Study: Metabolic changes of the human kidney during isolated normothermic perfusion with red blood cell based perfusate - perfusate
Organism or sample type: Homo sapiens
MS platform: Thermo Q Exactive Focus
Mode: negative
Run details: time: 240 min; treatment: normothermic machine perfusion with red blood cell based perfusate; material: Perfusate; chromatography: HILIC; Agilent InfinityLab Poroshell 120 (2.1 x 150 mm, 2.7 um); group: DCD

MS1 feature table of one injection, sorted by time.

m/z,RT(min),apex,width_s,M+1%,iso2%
89.001,5.69,8.6e4,2,-,-
167.837,5.70,1.6e5,3,-,-
151.061,5.70,8.9e4,67,-,-
245.093,5.70,4.5e4,28,-,-
173.829,5.70,3.7e4,59,-,-
207.139,5.70,3.0e4,25,-,-
172.088,5.71,1.3e5,330,-,-
241.031,5.71,3.9e4,48,-,-
189.046,5.72,1.9e5,41,-,-
105.019,5.72,4.7e4,60,-,-
186.923,5.72,4.6e4,24,-,-
191.108,5.72,4.3e4,57,-,-
279.233,5.72,3.6e4,228,-,-
186.975,5.72,4.1e4,26,-,-
167.837,5.74,1.7e5,3,-,-
89.047,5.74,2.4e5,5,-,-
89.007,5.74,5.6e4,9,-,-
89.001,5.76,2.1e5,4,-,-
204.924,5.76,3.9e4,166,-,-
171.831,5.76,1.1e5,119,-,-
215.074,5.76,3.2e4,81,-,-
169.834,5.78,2.0e5,140,-,-
135.031,5.78,3.4e4,30,-,-
243.968,5.80,7.3e4,47,-,-
126.998,5.80,4.8e4,36,-,-
167.837,5.81,1.7e5,93,-,-
89.006,5.82,4.3e4,3,-,-
89.047,5.82,2.2e5,2,-,-
224.104,5.83,3.2e4,162,-,-
160.954,5.84,8.6e4,286,-,-
89.002,5.85,2.2e5,6,-,-
92.034,5.86,4.4e4,7,-,-
195.077,5.86,3.0e4,41,-,-
89.047,5.88,2.1e5,3,-,-
89.001,5.88,1.1e5,3,-,-
157.012,5.91,9.8e4,110,-,-
119.947,5.91,2.4e5,98,-,-
188.049,5.92,2.9e4,3,-,-
89.006,5.93,4.2e4,2,-,-
89.001,5.95,1.4e5,2,-,-
126.905,5.95,4.3e4,262,-,-
228.205,5.95,3.7e4,40,-,-
89.046,5.95,1.5e5,2,-,-
89.007,5.95,3.6e4,2,-,-
92.034,5.96,4.6e4,3,-,-
89.002,5.98,1.6e5,3,-,-
89.048,5.98,8.6e4,4,-,-
206.994,5.98,2.9e4,54,-,-
147.056,5.99,4.1e4,41,-,-
131.061,5.99,5.1e4,244,-,-
92.034,6.01,3.5e4,1,-,-
349.074,6.02,1.9e5,192,13,-
89.047,6.02,1.6e5,4,-,-
175.124,6.02,7.6e4,272,-,-
235.120,6.02,6.1e4,262,-,-
319.152,6.02,4.5e4,211,-,-
89.042,6.03,2.9e4,4,-,-
89.002,6.04,1.4e5,8,-,-
89.047,6.05,1.4e5,3,-,-
155.874,6.09,5.1e4,130,-,-
323.058,6.11,3.1e4,10,-,-
89.047,6.14,1.3e5,5,-,-
150.112,6.14,3.3e4,44,-,-
92.034,6.15,4.6e4,3,-,-
129.017,6.16,9.3e4,112,-,-
89.002,6.17,1.2e5,1,-,-
89.046,6.18,8.0e4,2,-,-
210.088,6.19,1.4e5,271,-,-
150.075,6.20,4.4e4,224,-,-
92.034,6.20,4.1e4,2,-,-
89.047,6.22,9.9e4,5,-,-
105.019,6.26,3.9e4,5,-,-
132.012,6.26,2.9e4,37,-,-
92.034,6.27,4.6e4,7,-,-
105.019,6.32,4.5e4,4,-,-
123.056,6.33,2.4e5,333,-,-
105.019,6.34,4.7e4,3,-,-
105.019,6.39,3.9e4,2,-,-
89.047,6.40,8.9e4,4,-,-
135.093,6.43,6.2e4,243,-,-
89.002,6.43,9.4e4,9,-,-
89.002,6.45,8.6e4,1,-,-
105.019,6.48,4.2e4,5,-,-
81.046,6.49,6.2e4,267,-,-
137.072,6.50,4.9e4,166,-,-
247.892,6.51,6.1e4,145,-,-
89.047,6.51,7.3e4,3,-,-
105.019,6.51,4.1e4,1,-,-
105.019,6.53,4.2e4,3,-,-
171.947,6.53,3.5e4,73,-,-
89.001,6.54,6.9e4,2,-,-
89.002,6.64,6.5e4,11,-,-
105.019,6.64,4.4e4,6,-,-
151.040,6.66,4.5e4,56,-,-
127.001,6.67,1.5e5,4,-,-
105.019,6.69,4.4e4,2,-,-
166.054,6.70,2.0e5,168,-,-
89.047,6.70,6.6e4,8,-,-
105.019,6.74,4.1e4,5,-,-
201.058,6.76,7.5e4,42,-,-
89.047,6.80,5.6e4,11,-,-
89.002,6.83,5.7e4,6,-,-
207.089,6.83,3.0e4,93,-,-
89.048,6.85,3.9e4,2,-,-
176.984,6.90,4.0e4,71,-,-
190.859,6.92,1.3e5,205,-,-
301.238,6.92,3.1e4,87,-,-
105.019,6.92,5.2e4,9,-,-
89.047,6.94,4.3e4,3,-,-
187.051,6.95,2.9e4,6,-,-
192.856,7.04,8.3e4,203,-,-
214.047,7.04,5.5e4,236,-,-
89.047,7.08,4.3e4,14,-,-
248.080,7.12,3.6e4,34,-,-
119.069,7.14,3.0e4,27,-,-
164.839,7.14,8.8e4,31,-,-
187.051,7.14,3.2e4,9,-,-
89.002,7.16,3.6e4,9,-,-
119.000,7.16,2.8e4,10,-,-
373.061,7.18,5.2e4,60,-,-
278.077,7.18,3.2e4,46,-,-
244.897,7.22,3.6e4,89,-,-
89.047,7.23,3.0e4,6,-,-
276.077,7.25,8.4e4,48,-,-
89.002,7.28,3.5e4,10,-,-
71.014,7.31,1.0e5,18,-,-
89.002,7.31,2.9e4,17,-,-
119.070,7.34,3.0e4,11,-,-
297.080,7.35,4.8e4,54,-,-
89.047,7.41,2.9e4,2,-,-
217.878,7.44,5.6e4,112,-,-
140.986,7.47,8.1e4,112,-,-
119.000,7.51,3.2e4,18,-,-
105.019,7.56,7.0e4,59,-,-
232.105,7.62,3.9e4,33,-,-
332.084,7.63,1.1e5,62,-,-
346.025,7.64,7.7e4,45,-,-
119.070,7.64,3.0e4,8,-,-
147.005,7.65,4.7e4,232,-,-
276.987,7.65,4.1e4,61,-,-
135.045,7.66,4.5e4,342,-,-
143.991,7.68,5.3e4,85,-,-
277.060,7.68,3.1e4,34,-,-
226.065,7.70,3.8e4,26,-,-
105.989,7.71,3.5e4,127,-,-
119.069,7.73,3.3e4,18,-,-
125.900,7.73,2.9e4,8,-,-
283.030,7.75,1.5e5,56,-,-
463.093,7.75,4.5e4,42,-,-
237.015,7.75,4.0e4,68,-,-
264.072,7.75,2.3e5,42,-,-
381.101,7.76,5.1e4,48,-,-
282.033,7.76,4.5e4,41,-,-
241.082,7.77,8.8e4,54,-,-
71.014,7.80,2.4e5,26,-,-
218.033,7.80,2.0e5,60,-,-
223.080,7.81,5.0e4,42,-,-
162.049,7.81,6.6e4,54,-,-
243.049,7.81,2.9e4,44,-,-
71.014,7.84,2.5e5,2,-,-
224.074,7.85,2.4e5,58,-,-
132.900,7.85,1.1e5,1,-,-
186.045,7.85,1.1e5,1,-,-
116.972,7.85,8.3e4,78,-,-
164.839,7.85,7.2e4,1,-,-
319.006,7.85,6.3e4,38,-,-
137.892,7.85,5.2e4,2,-,-
221.071,7.85,4.8e4,30,-,-
219.034,7.86,4.6e4,49,-,-
119.069,7.86,3.7e4,47,-,-
368.109,7.88,1.1e5,35,-,-
270.091,7.88,4.5e4,32,-,-
71.014,7.89,2.5e5,12,-,-
129.019,7.89,3.7e4,16,-,-
119.070,7.89,2.9e4,3,-,-
125.024,7.90,4.9e4,56,-,-
168.089,7.90,3.1e4,48,-,-
125.900,7.90,3.0e4,8,-,-
374.149,7.91,1.1e5,43,-,-
205.053,7.91,4.7e4,56,-,-
261.059,7.91,8.4e4,51,-,-
156.912,7.91,5.8e4,82,-,-
248.089,7.91,3.7e4,58,-,-
158.910,7.91,3.3e4,73,-,-
321.080,7.92,1.4e5,44,-,-
366.163,7.92,8.8e4,36,-,-
286.025,7.92,4.8e4,73,-,-
131.035,7.92,1.7e5,57,-,-
149.045,7.93,1.5e5,55,-,-
153.017,7.94,8.5e4,61,-,-
167.083,7.94,4.7e4,59,-,-
129.019,7.94,4.1e4,7,-,-
366.109,7.97,2.0e5,43,-,-
114.028,7.97,3.7e4,46,-,-
373.153,7.97,3.5e4,24,-,-
466.142,7.98,2.9e4,56,-,-
160.935,7.99,1.7e5,129,-,-
159.939,7.99,8.5e4,139,-,-
85.029,7.99,6.9e4,66,-,-
250.099,8.00,3.8e4,28,-,-
125.900,8.00,3.8e4,8,-,-
276.131,8.01,3.2e4,27,-,-
181.060,8.02,1.1e5,36,-,-
547.169,8.02,3.3e4,25,-,-
169.025,8.02,4.4e4,19,-,-
267.072,8.02,3.7e4,38,-,-
251.999,8.03,8.7e4,13,-,-
168.018,8.03,6.0e4,14,-,-
72.993,8.03,3.3e4,54,-,-
119.001,8.03,3.1e4,7,-,-
124.066,8.04,7.4e4,49,-,-
125.900,8.04,4.4e4,3,-,-
144.038,8.04,4.4e4,33,-,-
247.124,8.04,4.1e4,48,-,-
187.051,8.04,3.0e4,118,-,-
347.084,8.05,6.8e4,13,-,-
119.071,8.05,3.0e4,4,-,-
165.005,8.05,2.3e5,17,-,-
119.000,8.05,3.7e4,35,-,-
142.051,8.06,4.0e4,17,-,-
168.024,8.07,2.5e5,13,-,-
182.032,8.07,2.4e5,16,6,-
335.049,8.07,1.6e5,10,14,12
166.013,8.07,1.0e5,15,-,-
230.017,8.07,1.9e5,14,-,-
245.115,8.07,3.4e4,44,-,-
249.024,8.07,3.2e4,12,-,-
71.014,8.08,2.2e5,5,-,-
255.072,8.08,6.9e4,25,-,-
266.946,8.08,4.9e4,11,-,-
165.837,8.09,5.5e4,2,-,-
213.017,8.09,3.0e4,19,-,-
218.103,8.11,2.1e5,12,11,-
281.099,8.11,7.0e4,10,-,-
125.900,8.11,4.3e4,7,-,-
119.070,8.12,3.5e4,1,-,-
123.027,8.13,3.3e4,24,-,-
147.946,8.14,3.8e4,59,-,-
123.902,8.14,1.3e5,74,-,-
71.014,8.16,2.1e5,6,-,-
271.103,8.17,7.0e4,26,-,-
125.900,8.17,4.4e4,10,-,-
119.001,8.17,3.5e4,7,-,-
344.135,8.18,1.3e5,34,-,-
152.996,8.18,7.5e4,13,-,-
135.027,8.18,3.2e4,63,-,-
117.049,8.18,3.3e4,50,-,-
185.094,8.20,8.7e4,57,-,-
116.035,8.23,2.2e5,9,-,-
361.135,8.23,6.1e4,24,-,-
266.088,8.24,7.9e4,35,-,-
287.082,8.24,5.3e4,40,-,-
173.026,8.24,3.7e4,26,-,-
160.061,8.25,6.3e4,18,-,-
296.098,8.25,4.4e4,6,-,-
71.014,8.25,1.8e5,2,-,-
132.030,8.25,2.9e4,9,-,-
370.124,8.26,1.2e5,23,-,-
180.957,8.26,3.5e4,111,-,-
326.109,8.27,1.1e5,10,15,-
229.119,8.28,1.7e5,14,-,-
328.124,8.28,8.5e4,9,-,-
130.051,8.29,3.5e4,19,-,-
125.900,8.30,4.1e4,8,-,-
368.124,8.30,2.2e5,23,-,-
308.098,8.30,1.1e5,7,16,-
227.077,8.30,6.7e4,20,-,-
292.115,8.30,5.3e4,12,-,-
231.023,8.30,3.5e4,7,-,-
71.014,8.31,1.8e5,11,-,-
310.114,8.32,6.3e4,9,-,-
119.070,8.32,3.5e4,6,-,-
245.071,8.33,1.5e5,30,-,-
372.140,8.33,5.0e4,14,-,-
129.019,8.33,4.2e4,33,-,-
376.164,8.34,7.6e4,18,-,-
285.045,8.35,2.2e5,29,-,-
310.150,8.35,9.7e4,31,-,-
370.140,8.35,8.7e4,16,-,-
279.089,8.35,8.7e4,30,-,-
163.061,8.35,7.1e4,27,-,-
280.997,8.35,6.9e4,27,-,-
448.131,8.35,4.4e4,53,-,-
306.993,8.35,3.1e4,18,-,-
203.053,8.35,5.9e4,26,-,-
346.150,8.36,6.2e4,15,-,-
246.073,8.37,3.6e4,10,-,-
263.075,8.38,5.0e4,24,-,-
207.068,8.38,3.2e4,27,-,-
147.045,8.38,5.1e4,13,-,-
284.049,8.39,6.1e4,29,-,-
215.129,8.39,5.3e4,7,-,-
125.900,8.40,4.2e4,7,-,-
838.838,8.40,4.2e4,18,-,-
242.096,8.40,6.0e4,27,-,-
127.076,8.41,9.6e4,7,-,-
153.992,8.41,4.4e4,266,-,-
299.007,8.43,3.3e4,29,-,-
185.057,8.43,2.1e5,10,8,-
125.900,8.48,4.1e4,5,-,-
287.082,8.55,6.7e4,15,-,-
125.900,8.56,4.3e4,8,-,-
312.166,8.57,3.6e4,24,-,-
140.986,8.58,7.8e4,23,-,-
119.000,8.58,3.6e4,16,-,-
162.893,8.58,3.0e4,99,-,-
213.004,8.59,4.5e4,76,-,-
212.090,8.60,7.9e4,22,-,-
173.045,8.60,4.8e4,15,-,-
346.993,8.62,7.8e4,9,-,-
490.177,8.62,3.4e4,7,-,-
132.091,8.62,3.3e4,16,-,-
417.173,8.62,3.9e4,16,-,-
125.900,8.64,4.0e4,3,-,-
187.072,8.66,2.1e5,20,8,-
226.075,8.66,5.7e4,17,-,-
250.068,8.66,4.0e4,13,-,-
171.077,8.67,6.3e4,29,-,-
140.986,8.68,9.1e4,6,-,-
244.056,8.68,3.7e4,10,-,-
105.019,8.69,8.4e4,40,-,-
129.019,8.72,3.9e4,3,-,-
140.986,8.73,7.8e4,2,-,-
116.035,8.74,6.3e4,17,-,-
125.900,8.76,3.7e4,8,-,-
125.900,8.80,3.5e4,4,-,-
279.089,8.81,5.1e4,2,-,-
201.113,8.81,3.9e4,22,-,-
138.860,8.82,4.2e4,128,-,-
140.986,8.83,8.0e4,7,-,-
490.168,8.85,7.4e4,14,-,-
299.070,8.86,7.9e4,13,-,-
285.086,8.86,7.7e4,15,-,-
225.065,8.86,5.2e4,14,-,-
383.146,8.86,3.7e4,12,-,-
116.051,8.87,4.8e4,12,-,-
144.045,8.87,6.2e4,18,-,-
119.000,8.91,3.7e4,20,-,-
125.900,8.91,3.7e4,14,-,-
158.061,8.92,1.0e5,13,-,-
98.967,8.93,7.9e4,129,-,-
129.019,8.93,4.9e4,14,-,-
130.957,8.94,3.4e4,44,-,-
177.096,8.96,4.9e4,16,-,-
178.072,8.96,3.4e4,16,-,-
140.986,8.98,8.8e4,7,-,-
214.022,8.99,5.4e4,57,-,-
96.986,9.01,5.7e4,17,-,-
306.131,9.01,4.2e4,36,-,-
119.070,9.01,3.7e4,7,-,-
140.986,9.03,8.7e4,6,-,-
328.107,9.03,1.1e5,17,16,-
330.122,9.03,4.2e4,17,-,-
149.047,9.04,1.7e5,19,-,-
230.047,9.05,7.6e4,17,-,-
105.019,9.05,8.8e4,15,-,-
244.032,9.05,6.2e4,17,-,-
125.900,9.06,3.3e4,2,-,-
243.135,9.07,6.5e4,55,-,-
115.921,9.09,6.6e4,47,-,-
119.000,9.09,3.5e4,9,-,-
150.039,9.09,1.5e5,21,-,-
247.969,9.09,3.0e4,14,-,-
125.900,9.10,3.2e4,6,-,-
154.966,9.11,1.5e5,13,-,-
233.021,9.11,6.2e4,12,-,-
188.036,9.11,4.0e4,13,-,-
119.000,9.11,3.5e4,5,-,-
140.986,9.12,9.6e4,5,-,-
287.082,9.12,9.2e4,51,-,-
435.130,9.12,4.2e4,17,-,-
96.986,9.13,5.2e4,4,-,-
129.019,9.14,4.7e4,7,-,-
119.070,9.14,3.5e4,5,-,-
134.973,9.18,3.0e4,50,-,-
96.986,9.19,5.2e4,2,-,-
292.115,9.20,7.4e4,32,-,-
209.041,9.20,2.8e4,30,-,-
288.986,9.22,2.9e4,55,-,-
140.986,9.23,1.0e5,9,-,-
96.986,9.24,5.9e4,41,-,-
125.900,9.24,3.3e4,5,-,-
105.019,9.24,1.2e5,13,-,-
119.000,9.25,3.9e4,16,-,-
402.089,9.26,4.1e4,19,-,-
119.069,9.27,3.7e4,10,-,-
185.057,9.33,5.1e4,14,-,-
490.177,9.35,3.6e4,14,-,-
125.900,9.35,3.1e4,2,-,-
212.060,9.36,3.7e4,2,-,-
140.986,9.37,9.9e4,15,-,-
222.968,9.38,3.1e4,87,-,-
155.046,9.38,2.8e4,26,-,-
173.082,9.41,1.1e5,23,-,-
360.130,9.41,4.5e4,16,-,-
283.078,9.41,3.3e4,86,-,-
218.103,9.42,4.9e4,26,-,-
163.040,9.43,6.6e4,17,-,-
238.025,9.43,5.6e4,17,-,-
182.070,9.45,4.6e4,16,-,-
